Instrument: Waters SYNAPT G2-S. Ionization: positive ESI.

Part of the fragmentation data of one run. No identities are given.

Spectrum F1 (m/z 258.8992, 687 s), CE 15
{246.0936, 18}
{229.9058, 20}
{224.1666, 37}
{219.1799, 42}
{205.7763, 100}
{202.0960, 24}
{172.1161, 23}
{162.1272, 23}
{162.1036, 38}
{160.1077, 21}
{137.0964, 35}
{136.0884, 29}
{124.0877, 38}
{115.0591, 33}
{103.0533, 23}

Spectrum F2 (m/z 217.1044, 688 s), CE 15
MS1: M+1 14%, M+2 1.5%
{200.1187, 65}
{200.1101, 44}
{195.1271, 92}
{195.0418, 52}
{185.9341, 54}
{180.0586, 44}
{176.1043, 77}
{175.0965, 54}
{167.1449, 100}
{163.1668, 46}
{160.0853, 62}
{159.0671, 44}
{146.0995, 77}
{142.9086, 63}
{137.1096, 65}
{124.8523, 90}
{105.8778, 50}
{101.0026, 54}

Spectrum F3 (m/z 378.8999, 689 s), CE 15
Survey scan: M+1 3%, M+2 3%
{366.0046, 98}
{342.2666, 61}
{317.1180, 29}
{272.1552, 39}
{254.1692, 45}
{210.0746, 100}
{177.1029, 49}
{175.0672, 45}
{154.9736, 65}
{142.9457, 49}
{107.9659, 33}

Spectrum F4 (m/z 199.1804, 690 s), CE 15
{186.1087, 55}
{185.0731, 36}
{184.1138, 62}
{182.0516, 36}
{172.1159, 55}
{168.0802, 73}
{161.1045, 55}
{160.0842, 38}
{157.0875, 81}
{124.9984, 100}
{121.0438, 33}
{121.0214, 83}
{118.0510, 38}

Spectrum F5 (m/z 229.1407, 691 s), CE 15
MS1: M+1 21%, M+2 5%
{229.1415, 100}
{225.0335, 78}
{217.8559, 46}
{214.1436, 72}
{213.8168, 57}
{203.7935, 46}
{193.2053, 50}
{186.0761, 47}
{182.2101, 59}
{174.1278, 55}
{174.0916, 44}
{158.0299, 70}
{155.0763, 50}
{154.0818, 46}
{151.0853, 50}
{132.0667, 65}
{113.0125, 68}
{109.1022, 65}

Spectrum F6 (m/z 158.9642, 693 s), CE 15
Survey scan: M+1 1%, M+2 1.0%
{157.0868, 68}
{146.0685, 76}
{144.0807, 100}
{143.0764, 41}
{120.0795, 93}

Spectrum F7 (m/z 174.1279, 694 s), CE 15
{171.0464, 68}
{161.0827, 61}
{159.0637, 100}
{157.0791, 45}
{150.1022, 34}
{148.0507, 34}
{147.0891, 30}
{146.0879, 33}
{145.0728, 39}
{144.0766, 38}
{143.0714, 36}
{134.0974, 29}
{134.0717, 30}
{133.0756, 53}
{132.0817, 35}
{130.0701, 39}
{119.0503, 39}
{106.0646, 30}

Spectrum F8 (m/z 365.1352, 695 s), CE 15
{365.1343, 50}
{324.9898, 74}
{324.3266, 76}
{308.1348, 100}
{303.1419, 55}
{245.1195, 50}
{184.8879, 76}
{161.0189, 58}
{149.1066, 63}
{132.9898, 47}
{113.0241, 79}

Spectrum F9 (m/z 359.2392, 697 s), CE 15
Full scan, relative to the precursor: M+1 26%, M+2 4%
{359.2378, 100}
{356.1609, 6}
{327.0659, 4}
{319.3571, 5}
{316.1264, 7}
{299.2865, 6}
{291.1500, 5}
{279.7226, 4}
{261.1160, 4}
{247.1696, 9}
{234.7502, 5}
{224.0843, 10}
{222.2318, 7}
{217.1205, 7}
{186.9180, 5}
{185.1176, 9}
{169.0337, 6}
{158.9645, 4}

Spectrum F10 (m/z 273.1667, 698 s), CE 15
{273.1637, 100}
{241.9779, 23}
{233.1309, 32}
{231.1586, 87}
{216.1409, 51}
{216.1265, 34}
{202.1344, 30}
{202.1284, 13}
{202.0751, 49}
{179.0852, 56}
{178.0976, 38}
{172.1104, 31}
{147.0917, 24}
{144.0834, 46}
{133.9291, 28}
{119.0701, 51}
{106.0646, 63}
{104.0491, 23}

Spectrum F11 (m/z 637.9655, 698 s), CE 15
{620.4967, 72}
{587.2217, 76}
{558.0874, 100}
{535.3125, 48}
{529.5536, 53}
{507.3275, 33}
{487.3173, 33}
{378.7925, 50}
{371.1597, 69}
{358.2441, 41}
{315.1845, 36}
{298.9293, 47}
{284.2661, 95}
{283.2591, 54}
{238.8849, 43}
{232.0653, 40}
{156.0423, 62}
{106.9521, 55}

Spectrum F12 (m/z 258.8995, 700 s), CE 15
{231.1289, 79}
{230.0135, 45}
{229.1757, 38}
{219.1282, 83}
{215.1329, 36}
{205.1779, 87}
{199.1249, 40}
{186.0941, 47}
{180.0751, 38}
{162.1299, 52}
{159.0914, 96}
{157.0748, 44}
{149.0827, 94}
{142.9379, 91}
{132.0672, 62}
{132.0591, 47}
{118.9712, 53}
{108.0803, 100}

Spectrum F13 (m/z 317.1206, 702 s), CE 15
{317.1189, 100}
{262.0677, 18}
{218.1941, 17}
{216.1510, 14}
{216.1111, 14}
{207.1100, 13}
{190.1586, 15}
{164.1425, 20}
{154.9691, 16}
{120.0637, 10}

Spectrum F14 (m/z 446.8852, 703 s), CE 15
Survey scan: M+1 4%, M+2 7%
{445.2256, 23}
{436.7458, 70}
{431.2905, 38}
{390.1548, 30}
{311.0798, 35}
{254.9432, 25}
{246.1058, 33}
{184.9351, 35}
{184.8916, 33}
{154.9676, 27}
{126.9314, 38}
{106.9514, 100}

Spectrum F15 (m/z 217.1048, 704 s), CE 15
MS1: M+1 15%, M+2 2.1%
{211.1657, 49}
{207.8973, 100}
{206.1456, 56}
{203.0886, 80}
{198.8100, 49}
{180.9558, 88}
{170.1378, 66}
{165.9525, 61}
{158.0717, 51}
{148.9440, 63}
{148.0610, 71}
{147.0787, 83}
{143.8905, 53}
{131.0863, 52}
{121.9195, 58}
{111.0198, 56}
{110.0707, 90}
{109.1042, 76}

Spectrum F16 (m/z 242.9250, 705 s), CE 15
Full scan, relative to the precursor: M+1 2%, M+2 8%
{235.8632, 100}
{228.1776, 68}
{219.2618, 80}
{205.2389, 85}
{202.7621, 71}
{201.9259, 61}
{186.0909, 54}
{182.0820, 39}
{176.1420, 73}
{175.1253, 39}
{174.0474, 90}
{171.0785, 78}
{162.1049, 59}
{157.0748, 44}
{144.0892, 46}
{131.0739, 66}
{130.0650, 48}
{109.8909, 85}

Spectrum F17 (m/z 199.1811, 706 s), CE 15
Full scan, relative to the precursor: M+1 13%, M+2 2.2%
{159.0637, 46}
{143.0762, 100}
{141.0710, 38}
{131.1744, 30}
{129.0426, 37}
{118.0675, 52}
{114.0893, 62}
{100.0775, 52}

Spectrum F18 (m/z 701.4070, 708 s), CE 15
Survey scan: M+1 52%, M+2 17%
{701.4042, 100}
{685.4367, 6}
{679.9872, 6}
{632.9078, 6}
{604.6158, 6}
{507.1444, 6}
{455.4552, 6}
{452.2346, 7}
{362.3376, 6}
{358.1306, 13}
{331.1668, 7}
{329.3978, 9}
{311.7454, 9}
{273.0758, 6}
{226.9497, 7}
{192.9667, 7}
{170.0063, 6}
{158.9628, 6}

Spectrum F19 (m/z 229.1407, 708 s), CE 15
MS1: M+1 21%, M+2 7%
{216.1400, 38}
{213.1137, 46}
{205.9864, 38}
{202.1093, 58}
{194.1294, 31}
{189.1413, 52}
{174.1290, 90}
{170.0990, 50}
{161.0694, 42}
{155.0660, 63}
{154.0633, 87}
{151.0396, 54}
{147.0779, 37}
{132.0817, 46}
{120.0611, 48}
{118.0937, 100}
{115.0569, 52}
{103.0566, 46}

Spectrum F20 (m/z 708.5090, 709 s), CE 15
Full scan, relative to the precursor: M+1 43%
{708.5015, 22}
{663.4745, 15}
{663.4549, 76}
{663.4387, 18}
{652.1262, 15}
{607.3918, 92}
{552.3267, 19}
{551.3319, 15}
{551.3226, 35}
{530.6059, 26}
{495.2624, 100}
{459.0538, 21}
{439.2006, 40}
{327.0760, 52}
{269.3301, 27}
{228.2073, 26}
{227.2018, 77}
{202.1017, 15}

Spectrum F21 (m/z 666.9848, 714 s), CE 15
{644.5746, 93}
{636.6600, 49}
{630.3371, 99}
{619.4258, 56}
{583.9873, 50}
{563.3748, 47}
{561.0871, 46}
{505.0450, 40}
{459.2119, 100}
{419.0759, 41}
{414.3007, 60}
{242.9287, 59}
{241.1084, 51}
{188.9358, 41}
{184.8885, 49}
{158.0280, 49}
{154.9374, 44}
{123.0100, 49}

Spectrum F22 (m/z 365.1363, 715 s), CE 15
{365.1325, 81}
{346.0477, 56}
{338.3363, 100}
{231.0785, 96}
{193.1539, 100}
{186.8236, 96}
{112.9608, 74}

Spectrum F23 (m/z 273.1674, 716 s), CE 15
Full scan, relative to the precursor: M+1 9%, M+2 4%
{273.1694, 100}
{264.9851, 17}
{246.1529, 22}
{240.1546, 19}
{230.1970, 29}
{218.1198, 22}
{215.1637, 28}
{215.1267, 17}
{195.9762, 18}
{190.1011, 56}
{186.1292, 19}
{174.0927, 31}
{168.0774, 22}
{161.0964, 17}
{158.1118, 44}
{148.0857, 35}
{129.0559, 16}
{117.0675, 26}

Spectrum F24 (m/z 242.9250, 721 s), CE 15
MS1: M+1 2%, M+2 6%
{227.1329, 56}
{227.1174, 29}
{211.0592, 29}
{201.1130, 100}
{199.1321, 31}
{197.1042, 42}
{187.0899, 24}
{179.0687, 37}
{177.1222, 26}
{174.1016, 26}
{169.0880, 24}
{166.0914, 34}
{163.0970, 56}
{159.0916, 37}
{151.0635, 45}
{148.0890, 35}
{124.0861, 60}
{115.0537, 29}

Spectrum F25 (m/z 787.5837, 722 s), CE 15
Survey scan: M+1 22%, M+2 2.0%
{787.5807, 87}
{781.2718, 38}
{746.5837, 33}
{580.8932, 59}
{538.4871, 41}
{519.0450, 33}
{499.1491, 33}
{472.7931, 30}
{408.7891, 51}
{387.3287, 49}
{378.8715, 44}
{313.0151, 57}
{310.9189, 54}
{264.8343, 52}
{249.0456, 35}
{242.9254, 100}
{174.9942, 40}
{106.9511, 36}

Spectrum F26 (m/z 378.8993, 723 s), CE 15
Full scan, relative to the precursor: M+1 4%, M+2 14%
{377.3798, 59}
{353.1824, 84}
{304.3568, 78}
{262.0885, 100}
{246.2629, 72}
{238.1093, 56}
{224.0007, 59}
{144.0813, 69}
{126.9729, 97}
{125.0700, 88}

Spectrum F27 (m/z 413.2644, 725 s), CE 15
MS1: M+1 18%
{398.7531, 54}
{394.0724, 49}
{376.3828, 46}
{371.0293, 60}
{368.9925, 58}
{363.9657, 47}
{357.1445, 42}
{336.0483, 46}
{297.2801, 53}
{297.2387, 37}
{287.3064, 100}
{273.7951, 37}
{227.0110, 75}
{216.9242, 56}
{157.8430, 61}
{119.0217, 46}
{115.0522, 37}
{100.1106, 61}

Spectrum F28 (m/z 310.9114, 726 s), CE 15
{304.3205, 100}
{296.2975, 56}
{285.1333, 46}
{285.0975, 46}
{268.0772, 51}
{255.1138, 56}
{241.1451, 46}
{226.1102, 41}
{213.1041, 61}
{201.1254, 76}
{193.0140, 44}
{191.8779, 49}
{186.0909, 44}
{173.0716, 59}
{149.0869, 41}
{133.9830, 44}
{130.0674, 73}
{109.0638, 76}

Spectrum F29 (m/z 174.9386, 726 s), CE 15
{162.1044, 84}
{162.0808, 48}
{160.0934, 43}
{159.0916, 75}
{146.0918, 36}
{144.0811, 80}
{142.0522, 68}
{136.0875, 77}
{136.0199, 36}
{135.0908, 45}
{135.0155, 91}
{132.0686, 100}
{130.0674, 75}
{123.0780, 43}
{122.0858, 80}
{120.0826, 40}
{108.0027, 45}
{107.0770, 61}

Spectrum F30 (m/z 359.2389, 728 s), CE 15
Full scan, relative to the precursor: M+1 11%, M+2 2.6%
{359.2399, 100}
{356.4218, 3}
{331.9197, 3}
{323.6598, 4}
{313.1963, 3}
{283.7837, 5}
{245.0919, 5}
{239.2435, 3}
{229.0797, 3}
{224.0356, 6}
{222.1188, 3}
{214.1550, 4}
{196.1265, 7}
{186.9087, 5}
{185.0725, 5}
{122.9263, 6}
{120.9223, 7}
{109.0244, 5}

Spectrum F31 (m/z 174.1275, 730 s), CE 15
{174.1294, 37}
{161.0926, 54}
{147.0774, 59}
{144.0793, 40}
{142.0530, 37}
{136.1002, 66}
{133.0837, 46}
{130.0647, 59}
{119.0451, 76}
{118.0530, 68}
{105.0703, 100}

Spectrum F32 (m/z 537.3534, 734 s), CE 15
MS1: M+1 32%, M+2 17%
{537.3500, 45}
{510.5965, 100}
{475.7985, 77}
{471.2360, 51}
{470.2064, 40}
{437.0480, 47}
{400.1631, 53}
{302.1393, 45}
{299.8060, 60}
{283.0492, 42}
{281.0490, 36}
{268.9934, 55}
{265.0133, 45}
{249.9912, 38}
{226.9510, 43}
{198.8695, 40}
{177.9885, 47}
{128.9557, 38}

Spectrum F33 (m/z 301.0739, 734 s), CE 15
{263.0937, 100}
{261.1357, 31}
{254.2840, 43}
{237.0029, 33}
{235.0153, 45}
{224.1415, 41}
{215.1308, 67}
{203.1169, 34}
{202.1556, 34}
{200.1433, 34}
{187.1508, 57}
{186.1171, 33}
{178.0991, 33}
{173.1053, 34}
{167.8097, 47}
{145.0996, 53}
{129.0697, 34}
{120.0794, 69}

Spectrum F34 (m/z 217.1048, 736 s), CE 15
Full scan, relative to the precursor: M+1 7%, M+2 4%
{205.7856, 45}
{203.1284, 53}
{203.0731, 40}
{201.9587, 97}
{186.1121, 52}
{171.1198, 47}
{169.9098, 45}
{167.8683, 68}
{147.1489, 60}
{146.9303, 52}
{146.8972, 40}
{141.9623, 79}
{135.8316, 44}
{135.0898, 68}
{133.0755, 94}
{132.0139, 100}
{122.0833, 47}
{120.0829, 95}

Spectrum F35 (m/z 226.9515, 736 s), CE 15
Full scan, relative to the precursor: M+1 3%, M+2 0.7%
{212.2365, 32}
{212.1115, 74}
{209.1527, 52}
{200.1161, 47}
{200.0729, 38}
{188.1117, 50}
{187.1003, 36}
{187.0940, 44}
{186.1297, 35}
{184.1673, 36}
{183.0948, 42}
{182.0868, 41}
{170.1350, 52}
{170.0979, 64}
{134.0935, 32}
{121.0527, 30}
{119.0770, 64}
{118.0651, 100}

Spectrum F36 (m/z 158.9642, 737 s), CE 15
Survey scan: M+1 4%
{157.0858, 26}
{146.9316, 26}
{146.0878, 45}
{142.0668, 100}
{135.0914, 40}
{131.0756, 78}
{128.0609, 51}
{121.0808, 37}
{120.0790, 22}
{120.0587, 23}
{106.0403, 31}

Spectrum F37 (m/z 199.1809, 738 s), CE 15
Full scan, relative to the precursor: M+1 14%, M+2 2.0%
{183.0885, 100}
{174.0944, 56}
{174.0776, 94}
{170.0978, 44}
{169.0789, 52}
{168.0751, 94}
{160.0869, 28}
{156.0548, 46}
{147.0829, 68}
{146.0891, 40}
{145.0779, 36}
{128.0515, 39}
{119.0621, 52}
{103.0566, 44}

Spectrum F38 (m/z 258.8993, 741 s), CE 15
{243.1019, 50}
{240.2706, 60}
{206.1193, 43}
{188.1183, 69}
{177.9386, 55}
{173.1080, 100}
{169.0788, 62}
{167.9337, 55}
{161.1323, 69}
{160.0880, 52}
{155.0869, 52}
{148.0981, 86}
{147.0560, 57}
{143.0760, 64}
{133.1045, 71}
{132.0810, 45}
{126.8657, 38}
{117.9126, 50}

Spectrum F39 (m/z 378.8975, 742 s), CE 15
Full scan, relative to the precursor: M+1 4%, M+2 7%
{367.7389, 100}
{338.1008, 52}
{338.0518, 39}
{311.0748, 32}
{285.1264, 32}
{257.1656, 34}
{240.0911, 48}
{192.0975, 34}
{175.8750, 32}
{159.1163, 45}
{129.0500, 48}

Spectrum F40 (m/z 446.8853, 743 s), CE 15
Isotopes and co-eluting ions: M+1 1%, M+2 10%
{381.0462, 14}
{370.3923, 15}
{323.1263, 12}
{293.0236, 14}
{283.2604, 15}
{250.2387, 12}
{246.0291, 12}
{245.1701, 11}
{242.1572, 15}
{184.8897, 20}
{176.9396, 16}
{174.9344, 18}
{106.9513, 100}

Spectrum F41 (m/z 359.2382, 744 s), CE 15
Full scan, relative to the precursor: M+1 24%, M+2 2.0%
{359.2376, 100}
{352.2760, 27}
{335.3650, 14}
{326.9586, 11}
{313.1191, 13}
{293.1428, 8}
{286.1021, 18}
{273.9085, 13}
{273.1762, 11}
{264.1599, 13}
{231.7888, 27}
{212.0721, 8}
{183.0711, 25}
{177.0101, 9}
{170.0981, 8}
{163.0577, 8}
{161.9083, 15}
{129.9962, 8}

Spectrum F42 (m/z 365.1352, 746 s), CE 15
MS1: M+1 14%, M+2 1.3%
{327.8292, 28}
{324.1793, 45}
{280.8387, 40}
{268.1852, 100}
{241.1913, 45}
{194.8997, 36}
{170.9434, 28}
{117.0561, 53}

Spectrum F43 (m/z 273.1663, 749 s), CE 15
{273.1655, 68}
{254.0560, 23}
{236.0576, 29}
{234.8382, 23}
{215.0902, 32}
{201.1100, 68}
{201.0445, 29}
{196.1161, 35}
{191.1329, 35}
{188.1414, 46}
{176.1462, 100}
{174.1261, 43}
{173.1188, 37}
{173.0915, 29}
{172.1186, 25}
{167.0703, 35}
{154.0610, 34}
{106.0688, 48}

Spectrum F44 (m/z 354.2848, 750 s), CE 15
{286.1387, 80}
{239.1211, 100}
{201.0544, 50}
{192.1283, 70}
{153.0579, 97}
{148.0879, 70}

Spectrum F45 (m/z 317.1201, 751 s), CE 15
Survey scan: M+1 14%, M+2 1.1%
{317.1243, 20}
{300.2349, 34}
{263.0937, 24}
{260.7717, 100}
{247.1313, 19}
{241.3049, 22}
{226.2178, 88}
{208.0898, 36}
{204.0774, 19}
{184.8882, 24}
{175.1483, 27}
{160.1131, 18}
{158.0983, 41}
{130.9661, 31}

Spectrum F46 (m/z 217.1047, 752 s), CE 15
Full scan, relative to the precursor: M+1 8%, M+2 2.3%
{208.8154, 47}
{203.1457, 67}
{202.0071, 43}
{196.9849, 47}
{191.1711, 72}
{184.0512, 100}
{176.1824, 60}
{173.1084, 45}
{170.8921, 47}
{162.0664, 50}
{150.9582, 81}
{145.0725, 55}
{143.0716, 62}
{129.9406, 47}
{125.1663, 41}
{115.0544, 55}
{107.0751, 77}
{104.8702, 40}

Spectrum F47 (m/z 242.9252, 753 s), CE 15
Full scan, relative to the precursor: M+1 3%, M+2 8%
{231.8114, 51}
{226.0858, 55}
{217.0984, 72}
{213.0943, 43}
{204.8082, 66}
{188.1266, 55}
{172.1158, 49}
{172.0958, 38}
{172.0729, 85}
{151.0099, 81}
{150.0647, 47}
{148.0861, 38}
{146.0983, 51}
{146.0850, 62}
{145.0777, 55}
{132.0805, 77}
{131.0754, 100}
{123.0814, 51}

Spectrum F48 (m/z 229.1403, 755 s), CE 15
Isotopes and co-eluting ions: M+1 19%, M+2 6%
{202.9058, 70}
{200.0722, 100}
{190.1170, 47}
{178.8084, 57}
{177.8882, 68}
{174.1248, 45}
{158.0838, 53}
{157.1048, 70}
{154.9160, 68}
{148.0894, 57}
{146.0719, 45}
{145.0751, 43}
{144.0838, 48}
{142.0793, 43}
{128.0503, 80}
{118.9882, 43}
{113.9389, 53}
{106.8462, 75}

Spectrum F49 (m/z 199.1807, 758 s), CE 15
{199.1783, 51}
{186.1176, 51}
{185.1170, 51}
{184.1135, 68}
{181.0876, 78}
{169.0817, 49}
{168.1282, 63}
{160.0876, 49}
{157.0885, 51}
{144.0828, 78}
{131.0734, 100}
{124.0763, 34}
{105.8934, 34}
{105.8478, 73}
{100.0762, 49}

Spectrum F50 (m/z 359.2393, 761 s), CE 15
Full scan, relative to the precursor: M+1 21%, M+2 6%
{359.2402, 100}
{357.3631, 10}
{347.2966, 5}
{314.9720, 6}
{313.2069, 7}
{302.1872, 5}
{295.0156, 6}
{263.1324, 4}
{239.0351, 11}
{237.0285, 5}
{224.0350, 4}
{212.1059, 4}
{205.0713, 5}
{200.0152, 8}
{185.1141, 6}
{156.0451, 4}
{145.0119, 13}
{118.1291, 21}

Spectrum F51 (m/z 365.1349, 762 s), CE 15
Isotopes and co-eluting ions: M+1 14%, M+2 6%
{365.1337, 100}
{315.9290, 17}
{311.1862, 22}
{254.9259, 14}
{206.0991, 14}
{161.1308, 16}
{157.0750, 29}

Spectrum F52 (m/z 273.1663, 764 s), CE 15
{273.1676, 100}
{273.1624, 30}
{256.1729, 24}
{254.0548, 39}
{228.1503, 20}
{213.1103, 22}
{210.7522, 19}
{191.1293, 25}
{190.1071, 15}
{190.1012, 20}
{181.2250, 21}
{176.1403, 19}
{165.0674, 18}
{164.9119, 32}
{161.1039, 23}
{147.0799, 19}
{142.0611, 21}
{117.0730, 16}

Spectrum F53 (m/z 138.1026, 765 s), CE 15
{138.1043, 100}
{124.2244, 62}
{108.0794, 38}

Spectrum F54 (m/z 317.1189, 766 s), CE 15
{317.1217, 100}
{285.0725, 8}
{265.1308, 11}
{262.1780, 13}
{260.1654, 9}
{246.1103, 9}
{245.0730, 10}
{229.1180, 13}
{225.0454, 11}
{192.0950, 15}
{135.0786, 17}
{133.9822, 14}

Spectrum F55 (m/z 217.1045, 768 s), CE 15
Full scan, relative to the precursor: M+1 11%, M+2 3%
{217.1044, 61}
{190.1213, 70}
{190.0412, 88}
{184.1817, 100}
{175.1693, 73}
{175.1094, 79}
{173.1933, 91}
{148.0792, 54}
{145.1409, 48}
{144.8645, 70}
{142.8564, 52}
{141.0600, 46}
{138.1043, 61}
{138.0857, 88}
{117.0927, 54}
{115.0013, 48}
{109.0562, 51}
{109.0116, 48}

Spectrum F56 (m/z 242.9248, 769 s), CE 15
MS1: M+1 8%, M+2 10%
{232.1066, 64}
{228.1772, 67}
{202.1306, 58}
{200.1251, 99}
{185.1142, 76}
{184.9594, 67}
{174.1128, 97}
{171.9066, 79}
{161.1063, 64}
{160.1130, 88}
{156.0791, 85}
{150.9325, 85}
{136.0886, 79}
{126.9145, 100}
{124.0884, 67}
{122.0810, 88}
{121.0876, 58}
{107.0616, 69}

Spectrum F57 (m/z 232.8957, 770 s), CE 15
{226.1680, 64}
{194.1351, 100}
{193.0867, 46}
{192.0465, 51}
{173.1072, 64}
{172.1096, 54}
{166.1102, 41}
{164.1437, 36}
{162.1152, 67}
{158.1004, 59}
{152.0780, 49}
{148.0701, 77}
{143.0919, 62}
{132.0824, 38}
{129.0473, 58}
{122.0805, 69}
{118.0632, 49}
{117.0572, 77}

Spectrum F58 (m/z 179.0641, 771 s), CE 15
{179.0607, 64}
{167.0716, 59}
{165.0900, 28}
{164.0862, 25}
{164.0397, 39}
{163.0317, 33}
{153.0217, 64}
{149.0267, 75}
{145.0802, 34}
{136.1000, 58}
{136.0258, 100}
{136.0204, 74}
{135.0186, 28}
{135.0135, 52}
{125.0694, 23}
{108.0441, 25}
{108.0058, 33}
{107.0614, 31}

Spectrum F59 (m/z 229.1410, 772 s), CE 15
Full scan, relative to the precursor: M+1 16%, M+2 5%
{229.1428, 71}
{193.9593, 47}
{192.0919, 100}
{191.1420, 35}
{185.1052, 35}
{171.1052, 33}
{169.0872, 39}
{155.0699, 32}
{153.8401, 34}
{151.8252, 35}
{146.0903, 42}
{146.0460, 32}
{144.9110, 30}
{144.1316, 32}
{134.1547, 43}
{110.9385, 35}
{110.8898, 43}
{101.9407, 44}

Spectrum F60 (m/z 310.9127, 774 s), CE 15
{299.9309, 55}
{288.9685, 58}
{288.2198, 80}
{281.0508, 78}
{274.8400, 50}
{269.0923, 38}
{258.1685, 75}
{255.1233, 70}
{251.1443, 45}
{246.1632, 53}
{227.0858, 85}
{213.1182, 50}
{196.0773, 45}
{172.9530, 38}
{170.1162, 100}
{150.1052, 38}
{142.9481, 70}
{106.0137, 85}

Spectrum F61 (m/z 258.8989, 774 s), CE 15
{244.1453, 48}
{242.1435, 43}
{217.1072, 57}
{213.1677, 45}
{209.0414, 52}
{203.0981, 52}
{201.0880, 41}
{188.8826, 32}
{188.0923, 95}
{177.2242, 45}
{172.1141, 34}
{146.0719, 58}
{145.0762, 100}
{121.0756, 43}
{120.0549, 32}
{107.0675, 34}

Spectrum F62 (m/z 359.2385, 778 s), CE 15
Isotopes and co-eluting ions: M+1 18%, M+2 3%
{359.2377, 100}
{344.2602, 6}
{329.1753, 12}
{326.9702, 6}
{268.2989, 14}
{268.2935, 6}
{260.1060, 10}
{255.1590, 5}
{255.1525, 6}
{249.0521, 7}
{245.1085, 7}
{210.1282, 19}
{177.0207, 5}
{120.0793, 6}

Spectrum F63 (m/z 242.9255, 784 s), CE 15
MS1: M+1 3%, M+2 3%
{234.7931, 67}
{228.1377, 42}
{211.0755, 67}
{204.1491, 45}
{204.1210, 75}
{199.0987, 64}
{189.1110, 47}
{187.0968, 100}
{185.1029, 55}
{166.0959, 38}
{165.1124, 38}
{161.9992, 53}
{161.0907, 47}
{143.0888, 64}
{131.0737, 53}
{130.0639, 38}
{122.0615, 73}
{107.0882, 40}

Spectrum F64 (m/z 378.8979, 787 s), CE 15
{354.2657, 100}
{322.3398, 55}
{312.0066, 79}
{305.9792, 85}
{291.1473, 79}
{263.1241, 64}
{229.0213, 52}
{176.9385, 45}
{150.0903, 79}
{139.0776, 55}

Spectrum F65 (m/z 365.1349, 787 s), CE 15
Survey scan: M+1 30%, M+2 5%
{365.1338, 100}
{347.1869, 32}
{307.1673, 38}
{267.2255, 30}
{256.1166, 45}
{225.1400, 41}
{217.1050, 66}
{185.0131, 47}
{180.0991, 49}
{168.9623, 38}
{163.1471, 55}
{162.0965, 35}
{155.0814, 34}
{142.9471, 64}
{121.1019, 53}

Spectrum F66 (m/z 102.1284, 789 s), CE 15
{101.8190, 100}

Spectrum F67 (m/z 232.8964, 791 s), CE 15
{218.1196, 33}
{192.1339, 48}
{191.9993, 25}
{191.1301, 43}
{191.1013, 49}
{190.0958, 30}
{173.1084, 22}
{160.1089, 27}
{149.1199, 28}
{144.0788, 43}
{136.0848, 52}
{136.0777, 100}
{133.1037, 85}
{133.0855, 22}
{132.0641, 36}
{124.0881, 34}
{117.0580, 28}
{107.0608, 22}

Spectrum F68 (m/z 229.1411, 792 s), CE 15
{229.1423, 44}
{225.8409, 14}
{217.0988, 12}
{202.0807, 13}
{189.1156, 11}
{188.1446, 11}
{186.1034, 12}
{186.0950, 9}
{184.1112, 30}
{172.0841, 22}
{168.0399, 14}
{150.0651, 13}
{148.0894, 100}
{145.0752, 9}
{130.0674, 21}
{123.9743, 13}
{123.0922, 13}
{107.0605, 50}

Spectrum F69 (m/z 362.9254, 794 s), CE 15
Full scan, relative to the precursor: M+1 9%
{305.1463, 57}
{264.1281, 54}
{244.1213, 30}
{240.1218, 90}
{209.1346, 100}
{195.9967, 35}
{195.0914, 24}
{170.9679, 52}
{163.0000, 63}
{126.9758, 65}
{118.9697, 59}
{114.8951, 24}

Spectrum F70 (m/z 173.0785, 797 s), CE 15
{160.0901, 66}
{159.0943, 66}
{158.0979, 98}
{158.0930, 91}
{156.8540, 91}
{146.0931, 81}
{141.0562, 75}
{133.0800, 61}
{133.0761, 99}
{130.0686, 84}
{128.1427, 59}
{127.0518, 71}
{119.0603, 100}
{117.0565, 72}
{110.0880, 99}
{107.0747, 91}
{107.0521, 91}
{100.1132, 72}

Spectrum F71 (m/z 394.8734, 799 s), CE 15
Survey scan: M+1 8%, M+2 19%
{357.1465, 55}
{353.3055, 63}
{342.2529, 24}
{334.1839, 37}
{324.1670, 58}
{272.1688, 46}
{271.1716, 37}
{271.1645, 42}
{259.1284, 63}
{214.0814, 38}
{211.0036, 24}
{190.9851, 25}
{189.0436, 20}
{184.8888, 27}
{124.9260, 100}
{122.9234, 62}

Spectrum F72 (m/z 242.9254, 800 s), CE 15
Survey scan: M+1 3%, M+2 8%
{237.9650, 89}
{236.7547, 83}
{213.1932, 57}
{204.0219, 60}
{196.9901, 68}
{186.8533, 65}
{179.0263, 71}
{175.2161, 55}
{151.8113, 80}
{145.8302, 62}
{144.0616, 68}
{132.0841, 60}
{120.1018, 57}
{114.1303, 64}
{108.9586, 57}
{106.9509, 100}
{106.8582, 62}
{106.0194, 66}

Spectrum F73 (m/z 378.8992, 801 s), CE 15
{361.2966, 63}
{356.8183, 100}
{344.2390, 49}
{315.1571, 55}
{310.1410, 65}
{264.2454, 73}
{255.1246, 55}
{237.1139, 92}
{230.1492, 75}
{220.0810, 55}
{213.1155, 75}
{212.1161, 49}
{197.0923, 53}
{176.0694, 51}
{174.0958, 47}
{173.2091, 65}
{142.0648, 53}
{123.9522, 65}

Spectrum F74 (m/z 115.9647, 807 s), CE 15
{105.9456, 100}
